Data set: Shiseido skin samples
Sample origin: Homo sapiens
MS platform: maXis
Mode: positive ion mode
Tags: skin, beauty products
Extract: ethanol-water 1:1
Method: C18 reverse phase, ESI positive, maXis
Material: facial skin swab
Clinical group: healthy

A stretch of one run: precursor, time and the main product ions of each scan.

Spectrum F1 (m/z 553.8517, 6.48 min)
1) 89.0574 / 46%
2) 133.0830 / 51%
3) 277.0960 / 24%
4) 309.7022 / 25%
5) 333.1836 / 25%
6) 376.2213 / 22%
7) 545.3502 / 31%
8) 545.8555 / 40%
9) 551.3597 / 100%
10) 552.3084 / 36%

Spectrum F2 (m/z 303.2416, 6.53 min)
1) 85.0986 / 11%
2) 86.1024 / 12%
3) 123.1140 / 11%
4) 137.1277 / 10%
5) 193.2004 / 9%
6) 211.2046 / 80%
7) 212.2086 / 9%
8) 284.1699 / 8%
9) 285.2438 / 100%
10) 286.2451 / 16%

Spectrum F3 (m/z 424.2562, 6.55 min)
1) 89.0565 / 9%
2) 133.0859 / 17%
3) 175.0974 / 7%
4) 177.1107 / 9%
5) 239.1476 / 100%
6) 330.8848 / 6%
7) 407.3355 / 12%
8) 413.2806 / 8%
9) 421.7658 / 26%
10) 422.2669 / 10%

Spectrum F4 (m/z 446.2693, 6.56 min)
1) 133.0906 / 31%
2) 143.1243 / 20%
3) 153.0993 / 25%
4) 219.1201 / 20%
5) 283.1919 / 25%
6) 421.2552 / 20%
7) 435.2956 / 51%
8) 443.3298 / 82%
9) 444.2845 / 31%
10) 444.3347 / 100%

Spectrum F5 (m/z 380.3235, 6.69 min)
1) 89.0563 / 4%
2) 133.0839 / 4%
3) 177.1097 / 6%
4) 195.1209 / 11%
5) 363.3103 / 100%
6) 364.3129 / 24%

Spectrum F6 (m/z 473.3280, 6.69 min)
1) 108.0852 / 38%
2) 117.0884 / 72%
3) 130.0952 / 40%
4) 175.1348 / 59%
5) 177.1125 / 41%
6) 255.2291 / 64%
7) 309.2349 / 56%
8) 450.2110 / 36%
9) 457.4939 / 40%
10) 471.2786 / 100%

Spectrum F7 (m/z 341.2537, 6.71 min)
1) 123.0270 / 59%
2) 276.9638 / 22%
3) 283.2672 / 63%
4) 296.2932 / 47%
5) 297.2999 / 100%
6) 323.2578 / 26%
7) 338.3778 / 22%

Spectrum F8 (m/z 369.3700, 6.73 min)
1) 134.9815 / 4%
2) 245.0753 / 4%
3) 249.1413 / 4%
4) 264.0840 / 4%
5) 268.2730 / 4%
6) 323.2843 / 4%
7) 324.3243 / 100%
8) 325.3279 / 15%
9) 329.1627 / 4%
10) 353.4181 / 5%

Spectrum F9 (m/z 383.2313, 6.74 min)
1) 107.0683 / 100%
2) 111.1173 / 5%
3) 125.0593 / 5%
4) 187.0256 / 14%
5) 205.0315 / 6%
6) 227.0576 / 5%
7) 233.0729 / 5%
8) 242.0544 / 7%
9) 303.2909 / 11%
10) 381.7192 / 8%

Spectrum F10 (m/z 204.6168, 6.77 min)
1) 109.1010 / 53%
2) 121.1029 / 43%
3) 130.9992 / 79%
4) 134.9945 / 39%
5) 149.0153 / 71%
6) 167.0247 / 100%
7) 169.1622 / 38%
8) 193.1159 / 45%
9) 198.2117 / 50%
10) 202.1238 / 93%

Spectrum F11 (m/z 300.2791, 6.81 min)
1) 167.1432 / 64%
2) 208.9473 / 43%
3) 241.1199 / 36%
4) 281.2433 / 100%
5) 283.9134 / 37%
6) 284.2610 / 43%

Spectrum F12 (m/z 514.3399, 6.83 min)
1) 81.0311 / 11%
2) 115.0760 / 8%
3) 117.0896 / 100%
4) 175.1326 / 27%
5) 186.1228 / 7%
6) 215.1434 / 7%
7) 233.1735 / 17%
8) 281.2430 / 8%
9) 291.2164 / 12%
10) 429.2831 / 8%

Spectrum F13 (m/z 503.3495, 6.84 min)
1) 117.0900 / 100%
2) 118.0922 / 7%
3) 175.1332 / 62%
4) 176.1376 / 6%
5) 233.1735 / 22%
6) 234.1794 / 10%
7) 291.2111 / 16%
8) 309.2247 / 6%
9) 501.3692 / 25%
10) 501.7691 / 7%

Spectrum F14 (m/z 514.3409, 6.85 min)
1) 117.0907 / 100%
2) 175.1344 / 37%
3) 186.1229 / 10%
4) 215.1431 / 11%
5) 233.1767 / 24%
6) 244.1664 / 12%
7) 291.2155 / 13%
8) 389.2492 / 17%
9) 447.2913 / 17%
10) 505.3384 / 15%

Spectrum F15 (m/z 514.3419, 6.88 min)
1) 81.0302 / 29%
2) 115.0751 / 19%
3) 117.0889 / 100%
4) 175.1324 / 54%
5) 233.1738 / 46%
6) 291.2140 / 27%
7) 331.2117 / 20%
8) 389.2517 / 48%
9) 447.2932 / 34%
10) 505.3330 / 19%

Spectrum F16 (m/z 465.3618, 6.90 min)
1) 89.0589 / 7%
2) 133.0837 / 21%
3) 177.1120 / 10%
4) 283.1740 / 100%
5) 284.1778 / 14%
6) 289.2036 / 7%
7) 359.2423 / 7%
8) 369.2951 / 11%
9) 383.3091 / 7%
10) 403.2726 / 17%

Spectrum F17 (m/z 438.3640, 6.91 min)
1) 133.0838 / 14%
2) 177.1092 / 4%
3) 239.1477 / 100%
4) 240.1513 / 14%
5) 421.3463 / 15%
6) 422.3617 / 6%

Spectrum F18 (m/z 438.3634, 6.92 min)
1) 133.0859 / 10%
2) 177.1104 / 6%
3) 195.1191 / 4%
4) 239.1480 / 100%
5) 239.1909 / 3%
6) 240.1501 / 16%
7) 421.3526 / 27%
8) 422.3586 / 4%

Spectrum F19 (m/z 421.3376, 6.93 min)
1) 89.0592 / 12%
2) 99.1153 / 3%
3) 133.0885 / 16%
4) 135.0909 / 3%
5) 151.0976 / 4%
6) 177.1097 / 7%
7) 239.1479 / 100%
8) 240.1523 / 9%
9) 257.2436 / 4%
10) 421.3432 / 6%

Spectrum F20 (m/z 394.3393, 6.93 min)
1) 133.0837 / 4%
2) 195.1217 / 100%
3) 196.1250 / 11%
4) 377.3258 / 21%

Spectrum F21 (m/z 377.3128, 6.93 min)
1) 89.0586 / 16%
2) 97.0990 / 3%
3) 133.0856 / 15%
4) 157.9248 / 3%
5) 177.1104 / 8%
6) 195.1211 / 100%
7) 196.1283 / 5%
8) 197.1254 / 4%

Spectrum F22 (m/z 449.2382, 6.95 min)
1) 129.0493 / 3%
2) 165.0776 / 3%
3) 369.2975 / 100%
4) 370.3025 / 22%
5) 371.3053 / 5%

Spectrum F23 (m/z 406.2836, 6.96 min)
1) 140.0372 / 100%
2) 142.0316 / 6%

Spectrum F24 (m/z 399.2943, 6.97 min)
1) 219.0533 / 8%
2) 283.2688 / 7%
3) 286.2506 / 7%
4) 296.2952 / 15%
5) 311.2933 / 100%
6) 312.2917 / 13%
7) 361.1600 / 10%
8) 364.3315 / 11%
9) 383.3262 / 8%
10) 397.1389 / 9%

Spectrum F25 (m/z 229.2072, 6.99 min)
1) 86.1028 / 44%
2) 89.0590 / 100%
3) 97.1037 / 31%
4) 101.0568 / 31%
5) 103.0724 / 32%
6) 117.0863 / 42%
7) 126.0444 / 60%
8) 149.1240 / 27%
9) 173.1501 / 34%
10) 211.2041 / 28%

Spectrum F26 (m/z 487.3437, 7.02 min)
1) 240.1833 / 15%
2) 444.2433 / 77%
3) 445.2461 / 30%
4) 446.2720 / 15%
5) 453.2544 / 15%
6) 462.2560 / 100%
7) 463.2576 / 22%
8) 480.2685 / 30%
9) 482.2769 / 17%
10) 485.1209 / 15%

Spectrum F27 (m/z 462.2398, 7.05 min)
1) 293.2117 / 3%
2) 314.2295 / 3%
3) 334.0984 / 4%
4) 444.2444 / 100%
5) 444.4783 / 4%
6) 445.2498 / 13%
7) 446.2407 / 9%
8) 446.2755 / 5%
9) 460.2950 / 4%

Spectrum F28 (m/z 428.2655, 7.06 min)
1) 162.0186 / 100%
2) 163.0215 / 5%
3) 164.0150 / 4%
4) 324.3264 / 5%
5) 426.2706 / 14%

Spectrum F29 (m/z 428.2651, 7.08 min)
1) 162.0187 / 100%
2) 324.3245 / 5%

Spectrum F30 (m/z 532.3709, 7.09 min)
1) 99.0812 / 11%
2) 115.0750 / 21%
3) 117.0902 / 100%
4) 159.1366 / 9%
5) 166.1266 / 12%
6) 175.1333 / 77%
7) 177.1124 / 10%
8) 233.1719 / 69%
9) 291.2156 / 16%
10) 483.3540 / 13%
